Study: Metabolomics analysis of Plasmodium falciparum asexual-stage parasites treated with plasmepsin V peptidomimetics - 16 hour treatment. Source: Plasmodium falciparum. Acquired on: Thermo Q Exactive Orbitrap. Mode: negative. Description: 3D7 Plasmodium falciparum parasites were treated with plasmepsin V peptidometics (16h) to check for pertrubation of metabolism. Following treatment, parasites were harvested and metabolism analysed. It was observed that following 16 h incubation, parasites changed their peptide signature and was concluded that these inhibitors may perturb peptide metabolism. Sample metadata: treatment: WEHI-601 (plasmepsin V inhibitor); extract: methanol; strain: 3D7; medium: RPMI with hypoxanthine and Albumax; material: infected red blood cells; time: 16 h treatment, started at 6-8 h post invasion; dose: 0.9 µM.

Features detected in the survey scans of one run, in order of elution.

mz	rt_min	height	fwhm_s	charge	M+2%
272.019	8.35	7.4e4	9	-	-
1116.639	8.35	7.3e4	20	-	-
557.842	8.35	6.8e4	14	-	-
112.986	8.35	6.2e4	43	-	-
250.940	8.37	3.5e5	110	-	-
184.974	8.37	1.0e5	8	-	-
325.904	8.37	9.5e4	5	-	-
1142.617	8.37	9.1e4	12	-	-
803.073	8.37	7.2e4	9	-	-
100.002	8.38	1.0e5	28	-	-
281.248	8.38	7.2e4	7	-	-
193.050	8.38	5.9e4	30	-	-
613.801	8.40	2.0e5	98	-	-
707.772	8.40	1.5e5	14	-	-
613.300	8.40	1.0e5	9	-	-
769.772	8.40	9.1e4	9	-	-
966.014	8.40	6.9e4	9	-	-
719.264	8.41	1.7e5	31	-	-
132.012	8.41	1.1e5	5	-	-
119.050	8.41	6.3e4	30	-	-
772.247	8.43	1.2e5	8	-	-
944.024	8.43	1.1e5	9	-	-
719.095	8.43	6.5e4	9	-	-
164.964	8.43	6.3e4	7	-	-
296.908	8.45	2.1e5	103	-	-
749.763	8.45	1.3e5	13	-	-
826.731	8.45	8.3e4	15	-	-
1120.630	8.45	7.6e4	15	-	-
931.192	8.45	6.6e4	10	-	-
866.719	8.46	9.9e4	5	-	-
185.082	8.46	8.4e4	15	-	-
220.147	8.46	5.5e4	22	-	-
336.898	8.48	2.7e5	102	-	-
122.958	8.48	9.2e4	5	-	-
100.979	8.48	8.5e4	6	-	-
91.639	8.48	8.1e4	33	-	-
633.300	8.48	6.9e4	8	-	-
228.913	8.48	6.7e4	7	-	-
727.779	8.49	7.8e4	10	-	-
240.085	8.49	7.5e4	9	-	-
792.745	8.49	7.4e4	9	-	-
886.726	8.51	1.1e5	7	-	-
648.118	8.51	8.2e4	10	-	-
898.210	8.51	7.0e4	17	-	-
730.789	8.51	6.6e4	6	-	-
227.167	8.51	6.0e4	16	-	-
1085.310	8.51	5.9e4	12	-	-
767.416	8.52	2.1e5	5	-	-
780.760	8.52	9.5e4	24	-	-
163.964	8.52	8.0e4	13	-	-
368.884	8.54	1.7e5	39	-	-
188.953	8.54	1.5e5	103	-	-
206.959	8.54	1.1e5	19	-	-
495.841	8.54	1.1e5	9	-	-
702.792	8.54	6.1e4	6	-	-
694.808	8.56	9.6e4	9	-	-
739.761	8.56	6.7e4	13	-	-
897.708	8.57	2.7e5	112	-	-
453.850	8.57	2.5e5	59	-	-
526.833	8.57	2.4e5	54	-	-
101.989	8.57	1.5e5	44	-	-
838.061	8.57	1.3e5	8	-	-
102.990	8.57	1.2e5	16	-	-
772.747	8.57	7.7e4	10	-	-
599.833	8.57	6.6e4	19	-	-
860.050	8.59	1.2e5	39	-	-
228.969	8.59	1.1e5	10	-	-
142.982	8.59	7.7e4	8	-	-
116.934	8.60	1.5e5	44	-	-
515.850	8.60	1.4e5	17	-	-
188.968	8.60	1.3e5	12	-	-
122.982	8.60	1.1e5	8	-	-
122.977	8.60	9.2e4	11	-	-
294.869	8.60	7.3e4	7	-	-
1089.636	8.62	1.0e5	14	-	-
195.033	8.62	9.9e4	14	-	-
249.055	8.64	2.7e5	21	-	-
185.971	8.64	2.1e5	130	-	-
984.175	8.64	7.6e4	23	-	-
928.720	8.64	6.9e4	8	-	-
661.450	8.64	6.0e4	21	-	-
188.907	8.65	1.6e5	10	-	-
122.958	8.65	1.1e5	21	-	-
146.980	8.65	1.1e5	30	-	-
188.962	8.65	1.1e5	27	-	-
758.781	8.65	1.1e5	9	-	-
792.245	8.65	7.6e4	13	-	-
243.081	8.65	7.3e4	9	-	-
122.951	8.67	1.4e5	9	-	-
100.974	8.67	1.3e5	5	-	-
188.973	8.67	1.2e5	9	-	-
228.894	8.67	1.2e5	10	-	-
746.756	8.67	8.3e4	19	-	-
129.056	8.67	6.3e4	12	-	-
144.956	8.67	6.2e4	4	-	-
123.971	8.68	2.0e5	113	-	-
495.292	8.68	1.0e5	5	-	-
122.985	8.68	9.7e4	10	-	-
719.766	8.68	9.4e4	13	-	-
100.993	8.68	8.9e4	9	-	-
